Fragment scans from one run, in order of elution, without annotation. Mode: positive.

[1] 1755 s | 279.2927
mz_array = { 219.114, 149.119, 201.091, 205.150, 215.086, 242.992, 191.180, 233.055 };
intensity_array = { 100, 51, 16, 8, 6, 5, 3, 2 };

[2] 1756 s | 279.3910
mz_array = { 219.141, 149.164, 205.119, 201.111, 261.104, 252.117, 163.189, 222.179, 243.073, 150.148, 167.054 };
intensity_array = { 100, 20, 18, 15, 9, 4, 4, 3, 3, 3, 2 };

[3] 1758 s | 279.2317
mz_array = { 219.122, 149.162, 205.117, 201.189, 219.240, 261.194, 241.808, 220.023, 218.744, 256.054, 221.242, 209.148 };
intensity_array = { 100, 44, 32, 19, 9, 8, 6, 3, 3, 2, 2, 2 };

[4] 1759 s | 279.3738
mz_array = { 219.151, 149.119, 205.049, 201.119, 194.214, 167.137, 215.204, 261.161, 209.242, 205.234, 220.086, 237.242, 217.117 };
intensity_array = { 100, 54, 12, 9, 8, 7, 7, 6, 6, 6, 4, 3, 2 };

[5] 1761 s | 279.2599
mz_array = { 219.113, 149.143, 201.123, 205.141, 233.117, 243.242, 238.061, 237.805, 261.211, 167.104 };
intensity_array = { 100, 35, 19, 11, 5, 4, 4, 4, 2, 2 };

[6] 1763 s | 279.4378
mz_array = { 219.142, 149.104, 205.153, 201.076, 261.217, 191.023, 215.177, 243.175 };
intensity_array = { 100, 44, 32, 20, 9, 3, 2, 2 };

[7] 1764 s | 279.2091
mz_array = { 219.111, 149.137, 205.196, 201.104, 163.191, 261.093, 150.148, 197.179, 193.961, 250.180, 223.117, 233.179 };
intensity_array = { 100, 47, 18, 16, 6, 5, 4, 3, 2, 2, 2, 2 };

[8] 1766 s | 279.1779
mz_array = { 149.118, 219.120, 205.172, 201.159, 215.243, 233.112, 223.180, 167.206, 194.242, 195.242, 255.960, 261.210, 214.898, 187.241 };
intensity_array = { 100, 99, 28, 26, 6, 6, 5, 5, 5, 4, 3, 3, 3, 2 };

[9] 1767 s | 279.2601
mz_array = { 219.121, 149.090, 201.132, 205.106, 261.242, 243.169, 242.211, 235.148, 223.210, 260.210, 204.140, 237.273 };
intensity_array = { 100, 88, 21, 17, 14, 5, 5, 5, 3, 3, 2, 2 };

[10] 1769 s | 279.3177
mz_array = { 219.108, 149.129, 201.122, 205.169, 243.242, 204.838, 220.929, 163.179, 261.211, 247.242 };
intensity_array = { 100, 36, 16, 12, 4, 4, 4, 4, 2, 2 };

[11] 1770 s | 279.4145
mz_array = { 219.154, 149.055, 237.086, 201.144, 205.174, 204.869, 263.004, 263.191, 243.898, 243.249, 243.022, 258.992, 256.055, 233.086 };
intensity_array = { 100, 24, 13, 13, 9, 6, 5, 4, 4, 4, 3, 3, 3, 3 };

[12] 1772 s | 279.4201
mz_array = { 219.111, 149.124, 201.134, 205.159, 215.154, 219.249, 166.117, 241.961, 173.179, 193.898, 233.117, 261.304 };
intensity_array = { 100, 76, 21, 16, 10, 9, 5, 3, 3, 3, 3, 2 };

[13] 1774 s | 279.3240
mz_array = { 219.114, 149.114, 205.116, 201.161, 261.329, 148.179, 214.961 };
intensity_array = { 100, 41, 27, 11, 4, 4, 2 };

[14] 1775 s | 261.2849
mz_array = { 243.170, 215.195, 201.155, 225.190, 197.209, 174.117, 199.166, 242.242, 220.132, 203.228, 123.086, 159.179, 155.117, 161.148 };
intensity_array = { 100, 37, 22, 20, 13, 11, 7, 5, 5, 4, 4, 3, 3, 3 };

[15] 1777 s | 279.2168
mz_array = { 219.094, 205.196, 149.112, 201.112, 215.211, 237.274, 159.054, 204.826, 148.117, 242.930, 261.028, 260.304, 141.086 };
intensity_array = { 100, 50, 40, 14, 11, 8, 5, 4, 4, 3, 2, 2, 2 };

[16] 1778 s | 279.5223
mz_array = { 219.114, 149.129, 201.145, 205.113, 220.086, 243.180, 223.242, 165.023, 257.867, 202.117 };
intensity_array = { 100, 40, 32, 12, 4, 3, 3, 3, 2, 2 };

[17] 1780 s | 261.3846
mz_array = { 243.145, 215.202, 201.208, 233.076, 217.201, 197.148, 199.134, 163.203, 173.166, 203.242, 225.085, 169.054, 93.117, 183.201 };
intensity_array = { 100, 77, 20, 17, 11, 10, 9, 9, 9, 7, 7, 7, 6, 6 };

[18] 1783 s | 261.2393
mz_array = { 243.165, 215.142, 201.129, 203.094, 173.149, 225.182, 199.105, 233.219, 205.126, 179.195, 155.196, 219.117, 175.117, 186.148 };
intensity_array = { 100, 98, 23, 19, 18, 18, 15, 12, 10, 9, 8, 6, 5, 5 };

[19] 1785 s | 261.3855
mz_array = { 243.162, 215.179, 201.150, 225.147, 219.098, 199.098, 220.023, 161.126, 197.137, 178.148 };
intensity_array = { 100, 49, 14, 12, 9, 9, 8, 6, 4, 4 };

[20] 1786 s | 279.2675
mz_array = { 219.110, 149.126, 223.107, 237.961, 201.117, 261.117, 195.179, 187.117, 220.117, 251.116 };
intensity_array = { 100, 37, 8, 7, 6, 6, 5, 4, 3, 2 };

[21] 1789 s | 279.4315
mz_array = { 219.133, 149.112, 201.156, 205.046, 243.228, 223.180, 173.180, 187.138, 261.211 };
intensity_array = { 100, 26, 11, 10, 5, 4, 4, 4, 2 };

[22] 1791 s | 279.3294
mz_array = { 219.158, 149.163, 205.057, 261.180, 201.123, 233.083, 229.242, 220.898, 223.086, 194.054, 243.117, 264.273, 173.179, 195.180 };
intensity_array = { 100, 52, 32, 9, 7, 7, 5, 4, 3, 3, 3, 3, 3, 2 };

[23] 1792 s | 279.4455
mz_array = { 219.107, 149.097, 205.138, 201.104, 238.067, 261.223, 243.194, 210.922, 185.148 };
intensity_array = { 100, 42, 27, 19, 4, 4, 4, 3, 2 };

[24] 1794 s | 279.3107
mz_array = { 219.114, 149.151, 204.949, 205.157, 201.221, 233.188, 200.148, 237.899, 237.085, 189.055, 261.117, 153.117, 222.272, 194.088 };
intensity_array = { 100, 22, 19, 18, 12, 6, 5, 5, 4, 4, 3, 2, 2, 2 };

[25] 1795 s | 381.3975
mz_array = { 261.211, 243.169, 197.190, 215.214, 181.127, 313.127, 201.176, 275.228, 233.196, 163.132, 363.290, 225.211, 184.178, 183.211 };
intensity_array = { 100, 55, 37, 24, 23, 19, 15, 14, 13, 12, 11, 10, 10, 9 };

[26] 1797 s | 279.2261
mz_array = { 219.143, 149.134, 205.096, 201.099, 221.055, 237.898, 167.112, 243.127 };
intensity_array = { 100, 51, 28, 16, 5, 4, 4, 4 };

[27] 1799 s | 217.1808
mz_array = { 198.168, 174.960, 201.240, 176.024, 193.023, 175.100, 81.117 };
intensity_array = { 100, 91, 52, 49, 17, 10, 8 };

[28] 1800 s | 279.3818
mz_array = { 219.134, 149.106, 205.174, 201.152, 249.242, 243.180, 221.242, 191.148, 179.148, 202.117, 208.836, 194.104, 220.148, 261.118 };
intensity_array = { 100, 44, 26, 10, 6, 6, 6, 5, 5, 3, 3, 3, 3, 3 };

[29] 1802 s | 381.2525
mz_array = { 243.175, 215.192, 261.139, 197.127, 275.161, 225.165, 293.180, 169.192, 233.202, 201.177, 181.135, 163.175, 179.142, 199.222 };
intensity_array = { 100, 47, 44, 40, 34, 33, 28, 23, 23, 22, 16, 16, 14, 13 };

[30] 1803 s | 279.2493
mz_array = { 219.127, 149.143, 205.171, 201.065, 191.086, 223.085, 165.117, 250.210 };
intensity_array = { 100, 32, 11, 6, 4, 4, 3, 2 };

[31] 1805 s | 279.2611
mz_array = { 219.130, 149.132, 205.046, 220.134, 261.253, 172.992, 201.058, 167.028, 205.230, 215.137, 195.242, 191.154, 211.054, 161.210 };
intensity_array = { 100, 30, 25, 9, 6, 6, 5, 5, 5, 4, 4, 2, 2, 2 };

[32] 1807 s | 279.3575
mz_array = { 219.148, 149.111, 201.051, 205.164, 243.159, 201.235, 223.193, 163.211, 173.086, 191.149, 210.930 };
intensity_array = { 100, 41, 30, 23, 11, 9, 7, 7, 3, 3, 3 };

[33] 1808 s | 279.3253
mz_array = { 219.117, 149.135, 201.141, 261.226, 205.153, 243.128, 177.179, 256.152, 175.179 };
intensity_array = { 100, 42, 14, 9, 8, 5, 4, 3, 2 };

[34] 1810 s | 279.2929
mz_array = { 219.139, 149.107, 205.161, 201.151, 215.126, 177.180, 261.294, 137.086, 81.086, 261.031 };
intensity_array = { 100, 42, 12, 8, 5, 4, 4, 4, 4, 2 };

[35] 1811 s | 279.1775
mz_array = { 219.104, 149.121, 201.112, 205.017, 233.190, 261.198, 242.069, 172.930, 220.242, 243.086, 215.117, 220.992 };
intensity_array = { 100, 52, 24, 12, 8, 8, 6, 5, 5, 4, 2, 2 };

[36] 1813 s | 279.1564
mz_array = { 219.108, 205.110, 149.146, 201.114, 210.961, 261.284, 215.180, 203.807, 221.126, 254.992, 167.174, 233.118, 243.023 };
intensity_array = { 100, 37, 33, 16, 7, 7, 6, 5, 5, 4, 3, 3, 2 };

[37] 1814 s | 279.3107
mz_array = { 219.129, 205.105, 149.107, 201.136, 261.307, 223.267, 173.146, 242.805, 260.179 };
intensity_array = { 100, 45, 38, 26, 11, 5, 4, 3, 3 };

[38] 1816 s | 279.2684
mz_array = { 219.106, 149.157, 201.056, 205.126, 261.211, 247.211, 241.931, 243.096, 204.816, 233.176, 236.148, 223.117 };
intensity_array = { 100, 37, 27, 17, 9, 6, 5, 3, 3, 3, 2, 2 };

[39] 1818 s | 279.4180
mz_array = { 219.113, 149.109, 201.106, 205.233, 193.966, 205.014, 199.148, 233.117, 211.117, 201.217, 220.242, 136.179 };
intensity_array = { 100, 24, 15, 14, 6, 5, 5, 4, 4, 3, 3, 2 };

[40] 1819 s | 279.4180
mz_array = { 219.154, 205.168, 149.119, 201.079, 215.204, 135.179, 232.973, 209.242, 190.148, 242.873 };
intensity_array = { 100, 34, 31, 7, 5, 3, 3, 3, 2, 2 };

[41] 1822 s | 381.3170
mz_array = { 261.164, 243.183, 215.233, 275.184, 197.134, 181.200, 225.115, 201.187, 179.203, 155.171, 169.168, 293.242, 173.181, 149.160 };
intensity_array = { 100, 77, 72, 41, 37, 36, 32, 22, 20, 20, 19, 19, 18, 17 };

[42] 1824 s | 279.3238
mz_array = { 219.148, 149.117, 201.132, 204.858, 215.102, 243.100, 205.165, 211.086, 173.162, 225.086 };
intensity_array = { 100, 52, 25, 7, 6, 5, 5, 4, 4, 3 };

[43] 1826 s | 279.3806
mz_array = { 219.151, 149.132, 205.139, 201.114, 194.039, 210.946, 264.273, 220.182, 255.804 };
intensity_array = { 100, 27, 26, 10, 7, 3, 3, 2, 2 };

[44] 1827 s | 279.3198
mz_array = { 219.113, 149.125, 205.112, 201.069, 233.164, 243.168, 190.986, 210.898, 220.148, 242.898, 223.242 };
intensity_array = { 100, 29, 11, 9, 5, 5, 4, 3, 3, 3, 2 };

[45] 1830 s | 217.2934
mz_array = { 157.179, 183.117, 81.077, 188.241, 176.992, 198.084, 149.051 };
intensity_array = { 100, 66, 52, 26, 19, 9, 7 };

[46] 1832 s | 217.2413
mz_array = { 161.196, 175.059, 176.148, 200.086 };
intensity_array = { 100, 61, 17, 9 };

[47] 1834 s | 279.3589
mz_array = { 219.113, 149.135, 205.034, 261.256, 201.130, 205.234, 91.082 };
intensity_array = { 100, 26, 15, 7, 6, 5, 2 };

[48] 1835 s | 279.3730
mz_array = { 219.132, 149.098, 201.126, 205.170, 243.117, 237.929, 194.009, 222.086, 233.152, 261.294, 220.242 };
intensity_array = { 100, 45, 25, 17, 5, 3, 3, 3, 3, 3, 2 };

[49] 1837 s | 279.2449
mz_array = { 219.169, 149.154, 205.127, 201.081, 250.951, 242.964, 233.107, 237.116, 217.086, 220.273, 235.179, 210.992, 261.060, 221.148 };
intensity_array = { 100, 47, 27, 20, 6, 5, 5, 5, 5, 2, 2, 2, 2, 2 };

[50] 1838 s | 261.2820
mz_array = { 243.187, 215.206, 199.220, 201.114, 155.179, 165.148, 189.117, 129.148, 153.117, 197.117, 234.023, 171.210, 203.000, 244.178 };
intensity_array = { 100, 42, 24, 19, 13, 11, 6, 5, 5, 4, 4, 3, 3, 2 };

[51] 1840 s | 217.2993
mz_array = { 206.023, 175.085, 188.179, 201.116, 189.148, 175.891 };
intensity_array = { 100, 44, 37, 32, 25, 5 };

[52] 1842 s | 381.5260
mz_array = { 243.150, 197.154, 261.219, 215.182, 225.193, 199.215, 181.134, 187.209, 275.223, 173.213, 247.172, 217.251, 221.168, 129.155 };
intensity_array = { 100, 73, 73, 53, 48, 31, 27, 19, 19, 18, 14, 13, 13, 13 };

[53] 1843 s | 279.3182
mz_array = { 219.132, 149.099, 205.107, 243.114, 233.148, 201.072, 220.122, 251.055, 220.992, 223.180 };
intensity_array = { 100, 59, 26, 14, 9, 6, 5, 3, 3, 2 };

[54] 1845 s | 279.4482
mz_array = { 219.126, 149.191, 201.138, 204.957, 205.207, 243.242, 140.148 };
intensity_array = { 100, 29, 15, 9, 7, 4, 3 };

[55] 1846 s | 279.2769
mz_array = { 219.130, 149.120, 201.098, 205.232, 204.942, 261.062, 187.211, 243.087, 181.148 };
intensity_array = { 100, 60, 25, 12, 11, 4, 3, 3, 3 };

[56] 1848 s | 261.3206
mz_array = { 243.166, 215.176, 183.134, 233.179, 201.110, 173.210, 151.117, 199.179, 145.154, 219.060 };
intensity_array = { 100, 57, 15, 13, 9, 9, 6, 5, 5, 4 };

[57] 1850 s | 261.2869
mz_array = { 215.183, 243.128, 201.189, 199.176, 187.124, 219.117, 203.116, 197.086, 173.084 };
intensity_array = { 100, 96, 46, 17, 14, 14, 10, 10, 3 };

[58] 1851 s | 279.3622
mz_array = { 219.146, 201.166, 149.101, 205.219, 215.276, 243.100, 190.148, 187.242, 233.960, 260.993, 210.929, 194.023 };
intensity_array = { 100, 42, 31, 14, 10, 8, 7, 7, 6, 4, 3, 3 };

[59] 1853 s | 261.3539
mz_array = { 243.180, 215.149, 197.131, 201.086, 203.097, 135.139, 167.148, 199.211, 171.206, 183.148, 205.054, 238.054, 225.178, 233.179 };
intensity_array = { 100, 95, 35, 33, 18, 13, 13, 13, 9, 7, 6, 5, 4, 4 };

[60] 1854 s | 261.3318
mz_array = { 243.168, 215.174, 199.121, 201.130, 173.114, 197.170, 203.158, 225.224, 131.117, 169.210, 187.116 };
intensity_array = { 100, 56, 33, 20, 18, 18, 18, 17, 4, 3, 2 };

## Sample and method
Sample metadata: method: positive mode, ion trap; run type: blank
Project: C.lacinia e T. diversifolia
